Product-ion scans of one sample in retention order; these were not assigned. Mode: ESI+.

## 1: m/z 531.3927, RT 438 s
107.9642:11
140.9204:9
171.0117:9
210.1066:11
290.0091:9
299.1908:9
330.8844:11
360.8614:9
367.8398:13
369.3452:9
372.2501:11
374.8427:9
391.1809:9
391.8504:11
402.9509:11
414.9764:8
416.8150:9
425.1123:10
428.8298:9
510.7993:10
511.9469:10
531.3895:100

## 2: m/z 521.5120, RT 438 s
135.0066:63
254.0623:58
260.1188:57
311.2554:69
356.1548:77
395.1825:61
395.4872:100
398.2387:75
408.8490:65
434.8224:64
438.8614:81
440.7939:63
442.4836:60
451.4946:90
459.3663:58
476.8692:61
479.0970:66
492.8641:58
498.4925:75
499.4916:87
505.4115:78
519.3903:90

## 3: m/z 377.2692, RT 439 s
111.0087:38
125.0034:38
173.1027:48
258.8822:38
258.9550:43
262.9235:37
264.8457:37
276.8855:48
292.9041:55
292.9311:52
294.9049:100
308.9105:41
309.0963:38
310.9181:40
311.1852:46
312.9138:45
313.2036:45
313.9145:44
316.2435:38
330.9358:45
337.3853:49
338.8894:40

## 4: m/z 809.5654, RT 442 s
184.0749:90
185.0782:15
194.8063:15
207.9989:19
419.3135:14
463.2218:17
569.2713:19
576.2945:14
586.6025:15
623.4650:17
627.5122:14
651.7410:18
658.9348:22
668.3272:25
669.3514:16
687.7080:14
689.7241:14
742.5508:27
748.5061:25
751.5555:24
807.6040:17
809.5640:100

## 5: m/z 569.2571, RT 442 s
236.1004:25
244.1058:19
306.8993:25
316.1090:20
332.9185:22
343.2006:26
390.8543:20
419.1913:23
426.8251:30
433.4830:22
442.8143:19
446.3560:25
458.8076:19
463.2090:20
467.0247:30
476.8345:31
478.3480:21
498.3003:27
507.2789:20
507.5165:27
542.2557:20
569.2595:100

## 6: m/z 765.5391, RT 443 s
104.1095:14
133.0871:11
156.9121:9
158.9656:11
184.0689:12
221.2265:9
288.9188:9
293.1764:13
317.2069:10
432.8492:10
434.3328:10
439.2784:10
463.6974:14
498.2737:13
560.5135:11
586.7424:16
606.7867:14
621.1862:9
625.5091:9
690.7489:11
709.5219:13
765.5415:100

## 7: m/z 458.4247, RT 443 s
98.0967:29
125.1391:17
140.9653:20
149.1404:16
156.1409:68
157.1366:14
174.1504:100
176.1482:15
224.9422:16
320.8897:19
325.3112:43
326.3109:17
337.2209:13
341.2162:14
342.8799:13
345.3978:18
360.9030:13
371.3637:19
388.2578:13
393.2147:14
423.9846:14
456.2535:14

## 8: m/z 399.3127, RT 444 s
98.9857:25
109.0671:25
114.0657:34
121.1003:30
166.0717:33
184.0765:38
194.9730:27
211.1174:26
220.9336:34
250.8621:28
281.1973:26
283.2669:30
287.1422:28
290.8943:27
294.0187:33
311.8560:25
318.0085:27
319.1973:42
352.3678:28
355.9070:25
360.0905:25
399.3103:100

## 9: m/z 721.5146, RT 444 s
104.1054:7
151.0740:8
184.0752:65
185.0865:8
298.1143:9
390.1582:8
434.2126:10
460.2582:7
476.8084:7
490.2079:8
503.2885:9
538.8179:11
544.8030:6
547.7382:6
580.7366:8
586.7905:7
586.9738:7
644.0360:9
644.9960:8
658.0053:10
658.7509:7
721.5121:100

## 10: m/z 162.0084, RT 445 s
92.0545:38
101.9500:48
104.9090:46
105.0457:38
106.0661:28
106.9667:53
115.9353:60
115.9589:22
116.0747:22
116.9338:45
117.0566:46
120.9230:27
124.9767:45
133.9794:53
134.0990:41
135.1047:100
143.9654:43
146.0827:37

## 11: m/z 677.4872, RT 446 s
158.9681:5
184.0741:8
255.0593:3
336.0742:4
366.0251:4
378.1947:4
401.3027:4
404.1303:6
432.3360:4
451.8558:4
462.8321:5
464.4177:4
497.3589:4
519.2723:5
530.7613:4
549.7941:5
563.3111:4
571.8313:4
575.8168:4
578.1401:5
623.4948:4
677.4890:100

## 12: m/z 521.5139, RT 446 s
184.0831:73
226.9615:71
247.9956:86
260.0257:77
293.1424:84
305.1724:77
326.9214:86
338.2083:78
340.8744:75
352.4051:97
411.1339:75
431.9926:74
433.4871:78
442.4919:93
442.9819:100
449.8528:71
455.7987:84
467.5237:82
480.9894:96
482.1206:84
490.8118:81
507.2162:75

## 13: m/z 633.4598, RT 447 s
120.0818:10
209.0923:6
223.1251:6
254.1606:5
267.1535:8
285.1626:6
323.2398:9
358.8642:6
381.9699:5
458.8290:7
471.0763:5
474.8271:7
486.8121:8
494.8278:6
499.7630:5
513.0417:6
518.3521:7
520.8381:8
536.4045:5
540.8015:7
560.2497:7
633.4605:100

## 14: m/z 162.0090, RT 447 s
101.9460:29
105.0436:32
118.1098:5
119.9227:27
120.0840:34
122.9558:25
133.9817:24
134.0995:53
135.1057:100
136.8465:21
138.9522:27
142.9976:6
145.8533:25
146.0864:13
156.9595:33

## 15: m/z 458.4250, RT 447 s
100.1116:14
138.1253:12
156.1365:20
174.1486:72
216.9522:19
285.0719:12
289.9345:13
294.8759:15
303.1921:13
325.3066:36
326.3639:15
333.0254:26
373.2530:13
399.0816:29
400.0803:17
401.0794:25
408.4025:12
417.0941:100
418.0945:21
419.0866:66
420.1140:14
435.1271:24

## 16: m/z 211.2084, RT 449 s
95.0865:44
106.9636:58
120.9514:36
122.9468:34
125.9866:49
141.9642:31
142.9857:59
152.9561:55
160.9692:26
168.9256:35
176.9044:40
194.9075:100
198.8970:27

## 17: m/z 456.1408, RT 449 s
98.0750:21
154.9464:19
156.1403:36
190.1265:21
198.9756:20
210.9729:19
259.1311:21
262.1610:24
311.8420:19
317.0403:20
355.2202:20
359.0452:30
370.9189:24
371.0607:19
394.9135:31
399.0890:53
400.0806:19
401.0931:21
417.0924:100
418.0949:19
435.1170:22
445.1220:27

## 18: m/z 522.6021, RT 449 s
149.9509:11
162.9498:9
227.0934:12
242.2871:9
256.9044:12
273.1789:10
290.8977:10
310.9079:18
318.9070:9
320.8790:12
337.2135:10
340.9075:10
342.8145:10
370.8499:11
419.3380:9
425.1284:11
431.7982:9
442.8437:11
488.7901:10
491.2440:10
517.3738:10
522.6013:100

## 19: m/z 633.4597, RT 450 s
129.0588:7
146.9803:6
158.9606:6
184.0724:6
190.0359:8
226.9502:7
235.1412:6
236.9728:6
292.9039:6
303.1870:6
305.2663:7
362.3108:7
373.8531:5
402.8550:6
414.8548:8
466.8011:8
536.3814:6
538.7670:6
539.8208:6
545.1654:6
556.2434:6
633.4636:100

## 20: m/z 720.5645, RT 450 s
184.0742:100
185.0803:10
269.1251:8
328.1100:14
334.1652:9
337.2866:12
343.3186:8
353.1116:12
355.0365:13
418.7880:10
444.0129:12
477.3300:14
490.8029:12
540.4893:10
559.7740:8
579.5335:8
617.0661:11
627.7410:9
655.2565:13
681.7919:9
682.7120:12
683.1333:9

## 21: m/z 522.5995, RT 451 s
104.1133:15
117.0652:17
139.1118:14
150.0289:12
186.0759:11
193.0835:13
198.9784:13
264.9914:13
270.3127:19
274.9119:11
290.1142:11
320.9860:13
342.8799:13
349.3705:13
379.9849:14
409.8355:12
435.2499:12
455.2380:15
457.0700:12
473.8015:13
483.2137:12
522.6052:100

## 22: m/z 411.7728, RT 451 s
184.0724:39
237.2394:27
249.1534:34
251.1932:32
259.9808:38
269.1872:33
274.8987:34
274.9218:29
284.8703:31
294.1860:36
301.1437:28
314.8840:35
323.3543:28
332.8495:28
337.2079:82
339.2244:28
345.2142:100
355.2202:39
359.2413:29
362.2540:33
363.2357:29
370.8746:60

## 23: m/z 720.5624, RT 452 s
159.1086:11
184.0748:100
185.0755:22
186.0840:11
300.0590:9
325.1605:10
339.0983:8
353.2687:7
354.2607:8
388.1716:9
426.3277:11
504.3382:9
510.7948:9
518.8189:11
519.8030:12
524.8473:9
554.3768:8
560.1461:9
561.5601:8
603.1301:8
650.7303:9
699.7327:11

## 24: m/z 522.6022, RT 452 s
177.1057:13
179.1189:14
184.0825:13
193.0852:12
193.1266:12
194.9397:12
252.2700:11
270.3096:11
280.1604:13
301.2081:24
313.1965:12
319.9456:12
322.8874:13
354.3206:12
369.2382:11
380.8505:13
414.3564:12
417.3190:16
435.9852:12
448.8149:13
454.8644:12
522.5997:100

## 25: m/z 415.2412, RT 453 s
95.0865:21
112.9903:36
131.0060:20
137.1283:24
140.9605:20
166.0691:19
190.8296:22
214.0889:23
269.1480:21
293.1662:18
295.1999:81
296.2074:42
313.2058:100
322.2185:20
323.1826:18
324.8878:25
331.2204:54
332.2242:24
337.2083:19
367.2293:20
393.2739:21
413.2867:20

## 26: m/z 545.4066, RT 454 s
183.1043:6
214.9197:4
289.1556:6
292.9039:5
322.8785:7
331.2284:5
341.3265:4
342.3126:5
364.2492:4
395.4792:5
414.8224:4
443.1578:6
449.3463:4
466.2422:4
481.2688:5
484.3036:6
485.2676:4
488.3414:5
494.0711:4
511.2852:7
543.3964:4
545.4068:100

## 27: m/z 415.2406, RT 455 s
104.1095:19
128.9842:19
140.9889:23
149.0165:19
184.0746:22
207.0884:20
282.7011:18
286.8825:20
293.9061:22
295.1982:35
302.8854:21
313.2046:35
319.1985:20
323.2148:20
327.8757:18
328.8566:25
328.8999:19
331.2171:100
337.2122:20
358.3083:20
372.8840:25
413.3308:37

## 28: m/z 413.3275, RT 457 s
95.0849:5
98.9758:5
135.0250:5
137.0273:5
162.9463:11
163.0142:7
219.0503:5
295.1952:36
296.2030:9
306.8540:5
311.1938:5
313.2083:52
319.1914:8
321.2123:8
329.1989:5
331.2166:53
332.2189:7
339.2236:5
345.2125:5
355.1790:5
411.2267:5
413.3269:100

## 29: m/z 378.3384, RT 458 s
112.0312:27
122.0571:23
131.0071:47
131.0923:31
164.9937:24
183.0423:24
262.8801:24
290.8876:23
292.9039:53
293.1796:98
295.1935:31
309.9225:25
311.1906:100
312.1949:34
313.2057:31
314.2435:27
329.2010:78
331.2228:47
331.9351:22
332.2144:25
359.0037:22
378.3350:22

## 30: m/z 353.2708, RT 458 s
131.0004:100
139.1118:29
149.0126:42
159.0132:20
169.1015:19
223.0514:30
241.1113:32
251.1301:20
293.1765:27
295.2003:48
296.1993:52
297.1956:21
297.2353:20
313.2072:69
313.3832:19
314.2081:44
317.2033:24
330.3850:19
331.2201:41
332.2202:26
333.2229:28
349.2404:19

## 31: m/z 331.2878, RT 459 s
95.0864:92
96.0877:22
109.1027:100
112.9927:19
121.0981:19
123.1166:43
124.1193:43
125.0991:21
131.0012:19
135.1244:42
137.1306:37
149.1323:24
166.1692:18
187.1743:22
195.0648:22
239.2368:21
259.1311:18
264.8943:20
273.1395:19
293.1696:19
295.1953:29
313.2161:32

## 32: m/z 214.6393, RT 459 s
98.9719:28
109.1025:32
112.9887:31
131.0017:100
131.0652:10
131.1017:10
131.1381:10
133.0366:23
137.1330:36
141.0929:25
146.0961:34
148.9776:31
149.0142:24
151.1499:27
164.9886:12
167.0206:18
171.0247:23
171.0976:40
179.0603:24

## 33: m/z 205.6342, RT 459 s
95.0865:11
98.9770:42
109.1002:12
112.9903:44
113.9977:12
115.0008:19
115.0264:13
116.9877:10
120.0033:16
131.0031:100
132.0087:13
135.1152:14
137.1353:14
143.9941:10
146.9586:12
149.0130:81
150.0167:11
151.0202:13
167.0272:14
174.1333:11
188.1421:12
191.1377:13

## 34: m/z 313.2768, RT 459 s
109.1025:77
110.0671:72
112.9927:73
135.1175:70
167.0426:63
173.1315:55
176.9383:71
181.9718:83
201.9342:49
205.0201:49
208.0921:34
214.9547:64
217.0753:63
248.9932:63
250.9693:61
252.9374:46
278.9757:71
295.1945:100
296.2068:36
308.9213:41
311.1992:52
313.2740:48

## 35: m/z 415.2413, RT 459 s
98.9752:5
112.9878:6
125.0212:7
131.0022:7
137.0206:6
181.1222:4
217.1065:4
240.2684:4
295.1960:79
296.2021:15
299.1833:5
313.2076:100
314.2134:24
315.2214:7
317.2128:5
331.2172:96
332.2192:13
333.2253:7
349.2257:7
363.2486:6
367.1978:4
413.3261:66

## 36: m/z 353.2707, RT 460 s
112.0294:79
113.0320:35
131.0038:67
133.0029:34
134.9940:56
135.1268:46
167.0272:37
180.9615:35
184.0817:39
223.0478:66
230.9334:39
255.1356:35
272.2127:36
280.8670:31
295.1956:66
296.2004:67
304.1928:47
309.8980:32
313.2100:100
317.2047:46
331.2207:75
332.2242:56

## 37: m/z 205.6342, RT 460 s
91.0547:15
95.0835:18
98.9769:23
99.9862:15
100.9909:16
112.9943:26
116.0596:13
116.9856:16
120.9996:14
124.9922:11
128.9887:14
131.0029:100
132.0079:11
143.0904:16
148.1117:13
149.0143:50
159.0509:19
160.0967:12
161.1208:12
167.0426:14
195.1009:16
200.9400:17

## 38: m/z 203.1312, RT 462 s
98.9837:40
112.9905:30
115.9568:38
116.0275:36
116.9318:36
123.9708:30
125.9352:44
127.0432:40
131.0034:100
143.9989:35
148.1141:30
149.1223:27
157.0194:36
161.9960:38
162.9803:38
170.9622:36
172.1117:26
174.1333:23
185.0349:30
188.9839:53
189.1535:34
193.0354:43

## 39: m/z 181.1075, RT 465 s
91.0547:58
105.0708:100
109.1004:54
110.9772:51
111.9796:43
115.0050:49
120.0709:50
121.0434:70
121.0674:56
123.0375:58
131.0014:48
132.0490:58
134.0854:44
137.0538:71
139.1021:47
140.9511:48
145.0947:58
150.1093:62
151.0080:53
152.9536:51
153.0201:48
169.0187:49

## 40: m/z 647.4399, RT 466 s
327.2191:4
343.1977:100
344.2002:34
345.2040:3
361.2072:32
363.2163:4

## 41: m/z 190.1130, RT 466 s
95.0885:56
102.0223:57
103.0320:66
105.0000:59
114.0317:56
121.1441:61
123.0132:90
130.0555:57
134.0968:58
144.0705:73
145.1115:65
147.0817:63
149.1201:100
151.0051:63
157.0157:100
158.0185:63
159.1111:63
161.0248:70
167.0415:90
172.1248:63
177.9914:63
179.0044:65

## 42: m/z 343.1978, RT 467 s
105.0681:18
115.9696:15
119.0199:28
124.0196:16
134.9602:17
139.0014:19
183.0504:16
189.1043:18
193.1211:19
195.0258:16
201.0387:15
205.0543:18
209.0463:17
209.9537:17
212.9170:19
225.1810:23
229.0802:16
232.0872:16
269.9191:20
279.1852:18
290.8943:24
343.1979:100

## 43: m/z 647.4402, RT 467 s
110.0692:22
226.9435:24
288.2359:18
291.1320:22
294.8998:19
294.9409:20
304.9048:20
333.1691:21
343.1306:20
343.1972:100
348.3669:19
349.2143:18
353.1340:18
358.8793:19
361.2059:18
371.1681:28
425.2272:18
469.2811:22
499.7585:37
580.7942:25
612.5952:21
629.1279:33

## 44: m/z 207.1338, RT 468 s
105.9451:40
109.1004:34
113.9616:44
125.1013:42
125.9866:17
127.1172:49
131.0014:50
133.0320:34
134.9440:43
141.0456:37
149.1380:41
153.0275:48
158.9681:100
176.9812:43
178.9352:39
185.0511:57
200.0269:49

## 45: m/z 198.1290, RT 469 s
94.9662:34
95.0826:42
116.9382:37
117.9541:38
131.0014:57
134.9440:48
135.9678:47
138.9514:77
140.9608:84
150.1044:53
151.0667:33
152.9511:48
156.9620:72
157.9685:41
168.9747:48
174.9720:100
175.9704:56
176.9829:95
178.1135:33
180.0070:50
194.9119:42
194.9922:48

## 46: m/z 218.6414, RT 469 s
95.0885:36
98.9770:100
109.1004:30
112.9940:89
131.0026:86
144.9438:55
149.0106:62
151.1499:67
159.9658:49
161.8998:40
163.1201:45
166.9834:42
170.9596:39
175.9052:37
179.9029:47
200.9287:39
200.9541:37
213.0768:32
217.1076:39

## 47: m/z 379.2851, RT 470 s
97.9706:27
121.1025:32
134.9440:34
144.0681:27
156.0234:34
219.1711:30
251.1364:26
276.8973:43
282.9455:28
295.1344:27
295.1972:56
296.1657:31
319.2003:87
320.1999:60
321.1766:33
321.2285:35
327.0581:33
334.9041:36
337.2114:100
338.2095:56
343.2006:37
355.2222:28

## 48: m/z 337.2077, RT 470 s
110.0692:37
110.1026:56
131.0196:32
154.9340:39
157.0144:38
159.0007:30
190.0085:30
224.9144:32
250.2667:39
260.8833:32
269.1447:36
276.8942:69
290.9011:44
294.9033:35
294.9306:53
298.1762:46
299.1874:47
312.9197:51
317.1998:30
319.2007:70
319.2525:37
337.2038:100

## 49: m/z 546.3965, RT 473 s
119.0873:88
151.1499:25
155.0083:25
226.9615:21
231.1270:36
247.2502:24
262.2568:24
273.2678:22
325.9829:24
374.3786:100
375.3888:42
382.8572:22
387.3016:25
392.3932:35
393.4081:21
411.2065:23
429.3122:34
434.8099:26
469.1906:21
473.1217:21
473.3598:21
532.2319:27

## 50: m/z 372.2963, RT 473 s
103.0623:11
116.0511:15
136.9326:13
139.1376:17
144.0849:15
150.9737:12
151.1548:13
181.9427:12
203.1834:14
222.9081:13
226.9645:11
231.0938:12
238.1108:16
246.2280:13
268.3029:49
269.3149:15
270.9795:20
292.3013:13
309.2677:15
326.2885:20
337.8717:15
370.4086:100

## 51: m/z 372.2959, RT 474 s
93.0709:17
97.1155:18
99.0267:22
101.0497:25
102.0384:17
119.0807:20
126.1341:22
179.9696:18
236.2473:17
238.2613:20
256.9061:21
260.9154:19
261.1502:17
268.3025:100
269.9289:19
270.3181:17
319.3763:24
322.2066:19
324.3751:17
326.2923:23
328.3083:20
370.4071:82

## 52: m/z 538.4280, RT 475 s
104.1063:100
105.1110:17
125.0038:23
138.1300:18
166.0666:20
184.0746:21
185.0836:15
226.9495:15
230.9274:19
255.0244:18
279.9772:15
308.6800:17
310.7289:18
336.8628:21
385.2989:16
389.2467:19
431.4798:19
431.8147:20
445.3307:16
507.5031:17
520.4191:16
538.4316:72

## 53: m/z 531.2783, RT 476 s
107.0892:10
111.0506:11
117.0717:12
119.0859:100
120.0895:35
133.0647:25
151.0719:11
181.0311:10
212.8996:9
217.1281:13
236.1004:14
263.1254:17
325.1498:14
326.2057:10
365.2488:16
426.2045:12
432.9900:11
442.8646:10
484.4000:9
487.3260:16
505.2504:10
507.5614:10

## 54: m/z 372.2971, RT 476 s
95.0846:24
118.0492:34
119.0829:22
128.0254:27
135.0019:21
139.0061:23
144.0920:26
146.9296:24
164.9324:25
177.0447:24
192.8833:21
216.9024:26
224.8974:23
233.0553:24
249.2571:22
268.3010:60
275.8664:27
283.2388:23
315.3734:24
318.8715:25
339.1047:23
370.4050:100

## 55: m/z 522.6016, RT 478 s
124.9945:4
184.0794:5
260.0386:6
270.3224:5
273.1823:5
344.2780:4
347.1051:4
348.3636:4
363.9909:4
374.8427:5
388.8356:5
390.7638:4
413.2592:4
446.8439:5
449.1523:4
453.3419:4
454.2322:4
455.3359:9
460.0789:4
480.1038:4
488.3194:4
522.5991:100

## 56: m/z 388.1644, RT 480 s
129.0701:28
147.1167:100
148.1189:37
161.1355:20
162.1430:31
163.0134:22
219.0974:20
224.9243:20
242.9295:19
258.0526:25
290.9045:23
303.1939:19
312.9078:19
341.2236:22
343.2029:29
344.2263:21
344.3925:30
356.1688:28
361.2131:29
361.2547:23
365.1450:24
368.1567:22

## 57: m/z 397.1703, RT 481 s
92.0564:9
100.0798:7
105.0742:8
133.1045:13
147.1174:100
148.1192:14
160.1144:7
161.0323:8
161.1378:12
184.0744:7
187.1389:6
189.1634:11
296.8648:6
338.1278:6
356.1374:12
365.1457:28
368.2674:6
372.1580:6
374.1639:8
376.6521:7
377.1620:12
382.2733:6

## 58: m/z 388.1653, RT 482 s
105.0702:24
109.1066:23
119.0851:43
133.1009:21
138.0575:25
147.1179:86
148.1189:22
149.0238:28
161.1337:25
248.2495:23
322.8642:23
325.1928:21
325.2538:23
345.2087:100
347.1607:29
347.2497:26
356.1395:28
363.2193:22
365.1576:21
365.6604:27
374.6654:23
376.6597:25

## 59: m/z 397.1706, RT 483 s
119.0891:18
147.1184:100
148.1205:19
161.1309:15
163.0744:17
175.0353:16
280.0704:15
295.1988:19
313.2148:17
319.1203:15
319.2021:15
337.2171:16
343.1909:16
347.1310:16
348.8983:14
356.1382:21
363.2244:16
364.0403:15
365.1515:67
377.1465:15
377.9006:16
384.1746:14

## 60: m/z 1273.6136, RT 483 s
268.0325:19
354.2007:15
581.2883:30
582.2532:22
586.4243:20
612.3981:41
617.1501:23
637.3162:100
637.6528:15
638.3199:23
640.3241:15
641.1553:27
641.9417:19
725.5789:15
728.2941:32
775.0829:23
867.7402:23
943.9689:18
1042.6729:18
1125.2638:28
1134.7369:29
1207.9777:36

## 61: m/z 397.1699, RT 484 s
117.0738:48
131.0082:49
147.1180:100
209.0722:47
218.9354:44
244.0530:45
259.9615:47
281.1849:50
291.9102:41
298.8708:44
310.3151:41
343.2117:41
345.1575:43
345.2203:46
356.1338:51
356.1812:43
357.1396:41
365.1461:55
365.6521:62
367.2065:44
377.9199:48
395.2756:47

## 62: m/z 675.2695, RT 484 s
135.1175:31
184.0702:82
185.0755:37
250.1848:37
294.1758:37
337.3012:42
388.8973:41
393.0766:39
437.8822:39
464.3190:37
499.2693:38
507.1131:34
522.7748:45
543.3083:48
554.8174:31
581.2463:83
599.1094:39
612.7578:39
632.6971:35
637.3079:100
637.7784:37
638.3264:39

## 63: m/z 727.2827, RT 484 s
97.1057:24
123.0772:21
142.0235:22
184.0778:37
188.0875:21
261.2628:24
271.0811:25
337.2768:100
338.2802:22
339.2911:24
340.2831:25
392.2868:20
414.2551:20
493.2354:25
504.3203:22
585.5330:24
587.5550:22
659.2936:57
660.2992:24
681.5269:20
682.2441:20
717.9065:20

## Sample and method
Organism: Homo sapiens
Instrument: maXis
Study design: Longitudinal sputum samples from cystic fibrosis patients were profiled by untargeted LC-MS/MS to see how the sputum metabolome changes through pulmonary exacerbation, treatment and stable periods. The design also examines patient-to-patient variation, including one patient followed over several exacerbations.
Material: sputum
Method: Bruker maXis qTOF, positive mode, LC-MS/MS
Clinical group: cystic fibrosis
Extract: ethyl acetate then methanol
Study: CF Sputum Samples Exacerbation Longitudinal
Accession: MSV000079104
